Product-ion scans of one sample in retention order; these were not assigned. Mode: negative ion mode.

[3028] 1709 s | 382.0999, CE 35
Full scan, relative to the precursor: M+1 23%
#MZ,Int. (%)
114.857,4
133.851,16
201.135,2
206.093,100
207.867,3
235.964,5
250.055,37
266.201,31
267.130,5
292.169,10
294.208,14
302.254,3
322.130,4
336.277,4
337.783,6
346.115,7
363.780,3
364.798,11

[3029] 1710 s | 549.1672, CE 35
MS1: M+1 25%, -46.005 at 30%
#MZ,Int. (%)
217.760,6
241.210,5
259.922,4
306.011,10
313.137,12
340.879,14
369.174,8
435.828,6
440.813,5
444.477,6
458.417,5
464.845,13
485.151,14
491.883,8
503.138,100
505.176,6
513.079,11
527.945,16

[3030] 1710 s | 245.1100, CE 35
#MZ,Int. (%)
116.865,2
129.926,7
178.064,1
200.924,4
202.987,1
203.767,1
209.037,3
227.149,100
228.014,3

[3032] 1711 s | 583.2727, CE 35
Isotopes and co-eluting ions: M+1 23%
#MZ,Int. (%)
242.170,5
267.281,5
349.393,11
352.367,13
429.294,20
438.306,10
454.433,100
509.241,6
518.149,6
524.882,7
539.285,12
551.097,6
553.296,27
553.914,15
562.055,20
563.502,7
565.335,42
566.063,5

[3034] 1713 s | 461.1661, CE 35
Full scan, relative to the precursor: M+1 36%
#MZ,Int. (%)
135.087,14
162.814,9
192.999,19
205.106,27
275.082,12
306.177,23
315.276,100
320.989,27
325.122,16
331.944,9
357.062,11
365.331,34
371.258,15
414.944,29
416.205,19
424.870,34
443.208,59
444.134,8

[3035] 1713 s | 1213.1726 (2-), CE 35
#MZ,Int. (%)
1117.860,10
1145.253,4
1167.259,20
1169.397,13
1176.358,4
1182.524,7
1189.756,4
1191.061,62
1191.688,100
1192.846,1
1982.913,3

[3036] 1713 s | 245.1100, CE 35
#MZ,Int. (%)
107.068,2
130.000,4
131.070,1
200.958,3
227.170,100

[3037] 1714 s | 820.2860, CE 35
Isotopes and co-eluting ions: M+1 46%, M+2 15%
#MZ,Int. (%)
284.177,3
401.268,6
455.422,2
499.182,5
645.579,1
658.132,2
705.507,1
713.662,1
760.545,1
784.253,35
802.386,100

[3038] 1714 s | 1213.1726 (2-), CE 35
#MZ,Int. (%)
1096.217,2
1117.766,1
1140.150,2
1145.575,6
1160.598,2
1167.534,13
1168.495,1
1169.615,8
1176.447,9
1182.701,6
1190.122,3
1191.099,30
1191.844,100

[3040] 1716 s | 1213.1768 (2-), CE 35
#MZ,Int. (%)
1066.379,4
1096.023,4
1117.815,14
1133.329,2
1145.531,14
1152.889,5
1154.722,3
1162.167,2
1167.065,6
1167.725,10
1169.216,20
1176.296,7
1182.391,8
1189.714,3
1191.131,100
1191.773,51
1964.873,3
1998.510,3

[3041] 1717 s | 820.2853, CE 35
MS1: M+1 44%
#MZ,Int. (%)
401.435,4
499.223,6
627.268,4
645.188,1
659.958,3
674.711,1
757.094,1
758.538,2
766.495,2
775.740,2
777.305,2
784.200,22
789.125,2
802.380,100

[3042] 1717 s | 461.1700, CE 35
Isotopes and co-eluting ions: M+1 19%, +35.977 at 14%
#MZ,Int. (%)
135.161,100
163.040,77
205.161,26
244.042,21
313.004,33
315.066,99
345.019,15
353.291,34
363.443,33
371.402,35
387.164,17
403.067,19
414.815,87
416.207,59
417.089,73
442.065,29
442.815,37
451.325,68

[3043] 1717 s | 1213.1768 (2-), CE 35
#MZ,Int. (%)
826.466,1
1028.966,3
1062.879,4
1117.649,13
1145.370,7
1167.177,2
1169.032,9
1176.287,2
1181.972,9
1191.214,100
1913.219,48
1978.596,3

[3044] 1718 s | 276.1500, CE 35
#MZ,Int. (%)
146.102,17
162.957,6
188.113,8
189.851,7
192.028,100
193.960,7
202.158,7
204.019,9
216.063,20
217.049,29
218.195,21
229.930,15
231.007,28
231.887,10
239.877,19
258.029,42
258.989,40
260.014,23

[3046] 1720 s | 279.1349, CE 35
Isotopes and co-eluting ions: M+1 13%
#MZ,Int. (%)
105.886,3
107.032,6
115.025,42
116.025,5
119.046,24
127.019,11
128.933,11
149.144,5
163.061,28
173.052,66
180.062,75
191.183,4
217.222,10
220.933,8
233.111,11
235.223,100
242.962,3
261.015,18

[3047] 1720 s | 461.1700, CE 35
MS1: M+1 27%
#MZ,Int. (%)
134.973,14
153.015,13
163.175,25
205.110,79
315.122,100
321.386,27
362.768,14
365.358,33
371.085,26
376.722,22
384.852,11
399.200,10
415.032,64
416.198,17
417.182,25
430.725,20
432.989,21
443.178,46

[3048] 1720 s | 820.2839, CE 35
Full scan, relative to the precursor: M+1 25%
#MZ,Int. (%)
401.272,3
551.095,7
598.429,6
645.715,3
648.375,4
663.384,7
674.351,7
709.089,3
725.204,4
739.992,4
740.612,6
768.939,6
773.764,3
775.179,11
784.403,62
790.632,5
801.697,30
802.343,100

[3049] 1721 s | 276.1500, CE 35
#MZ,Int. (%)
135.920,8
137.983,8
154.202,30
155.081,25
161.174,15
192.008,100
195.968,9
202.031,16
203.912,8
231.081,25
231.923,43
233.144,18
239.910,10
241.076,11
248.023,6
257.979,79
258.849,21

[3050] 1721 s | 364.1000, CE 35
#MZ,Int. (%)
154.111,3
206.043,8
220.065,3
223.105,57
267.935,6
269.081,3
273.191,6
273.987,4
275.235,2
276.213,2
285.219,3
294.040,5
303.256,3
305.268,3
317.748,5
320.064,100
321.375,2
334.307,5

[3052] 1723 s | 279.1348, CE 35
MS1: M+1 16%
#MZ,Int. (%)
106.930,13
114.991,44
116.009,2
116.955,2
119.008,21
127.007,6
128.961,6
154.010,2
162.185,2
162.984,20
173.104,66
180.092,64
205.051,3
217.748,4
220.987,2
233.053,8
235.207,100
261.128,7

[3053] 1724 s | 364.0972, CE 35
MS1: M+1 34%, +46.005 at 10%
#MZ,Int. (%)
206.155,6
223.092,92
226.163,6
265.896,5
271.919,4
278.019,2
278.828,2
286.907,3
303.269,5
311.761,2
317.899,6
319.060,12
320.138,100
321.193,2
326.070,8
328.270,5
345.947,10
348.019,3

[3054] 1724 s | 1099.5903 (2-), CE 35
#MZ,Int. (%)
953.707,2
982.185,7
982.863,2
994.950,2
1004.157,9
1026.151,2
1031.963,7
1053.526,10
1054.204,5
1055.804,11
1062.903,2
1068.692,5
1069.378,5
1075.729,12
1076.392,2
1077.549,86
1078.149,100
1078.830,4

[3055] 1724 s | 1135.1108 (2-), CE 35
#MZ,Int. (%)
1017.635,8
1030.516,3
1039.550,5
1067.192,11
1089.099,6
1091.167,5
1098.234,2
1104.186,5
1113.050,100
1957.614,1

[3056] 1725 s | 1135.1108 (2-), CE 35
#MZ,Int. (%)
1018.149,4
1039.960,5
1040.702,2
1067.358,5
1068.203,3
1075.180,1
1089.486,12
1090.241,3
1091.538,10
1098.615,1
1104.655,7
1111.463,3
1113.746,100
1115.777,1
1979.457,2

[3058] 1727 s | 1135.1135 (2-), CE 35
#MZ,Int. (%)
965.860,2
1017.738,8
1031.217,3
1039.715,6
1061.828,5
1067.210,9
1067.888,3
1082.555,2
1089.143,13
1091.390,29
1097.734,3
1098.627,4
1104.294,10
1111.700,2
1113.078,96
1113.717,100
1114.917,1
1973.441,39

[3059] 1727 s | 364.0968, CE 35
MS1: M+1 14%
#MZ,Int. (%)
128.943,4
177.051,1
205.935,6
216.804,1
223.019,99
226.044,3
234.111,2
260.289,2
269.194,2
271.167,1
279.091,1
286.134,1
303.218,2
303.903,2
318.188,2
320.195,100
341.206,3
345.964,3

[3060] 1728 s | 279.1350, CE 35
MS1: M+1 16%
#MZ,Int. (%)
106.852,3
114.934,39
115.886,5
118.971,18
127.105,19
163.080,23
164.138,2
172.998,46
180.110,85
204.891,2
211.188,4
213.164,2
218.184,5
221.080,5
235.153,100
242.095,2
261.080,10
264.188,2

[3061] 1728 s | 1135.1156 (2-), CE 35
#MZ,Int. (%)
1011.691,1
1017.805,2
1018.634,2
1035.906,1
1040.215,9
1067.479,4
1089.419,10
1090.126,4
1091.583,8
1092.408,1
1098.849,3
1104.740,7
1111.526,3
1112.237,1
1113.569,100
1114.238,33
1120.863,1

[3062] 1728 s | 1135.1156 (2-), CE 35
#MZ,Int. (%)
385.289,1
786.346,1
826.180,2
1007.388,1
1039.568,2
1043.812,1
1047.962,1
1061.433,2
1067.070,9
1089.165,10
1091.221,15
1103.970,2
1111.248,2
1113.159,100
1116.736,2
1119.282,3
1796.892,2
1924.544,2

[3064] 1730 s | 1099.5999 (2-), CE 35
#MZ,Int. (%)
953.474,3
982.229,5
983.413,2
984.621,1
1004.651,5
1032.077,3
1046.875,1
1053.936,16
1055.520,5
1062.747,5
1066.227,1
1068.609,3
1069.260,2
1077.391,6
1078.023,74
1960.572,2
1982.950,1
1993.615,100

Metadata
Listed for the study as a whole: food metagenome, blank sample
Acquired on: LTQ-FT (Thermo Fisher Scientific)
Run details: food: Pork sausage Vienna; organism: food metagenome
Study: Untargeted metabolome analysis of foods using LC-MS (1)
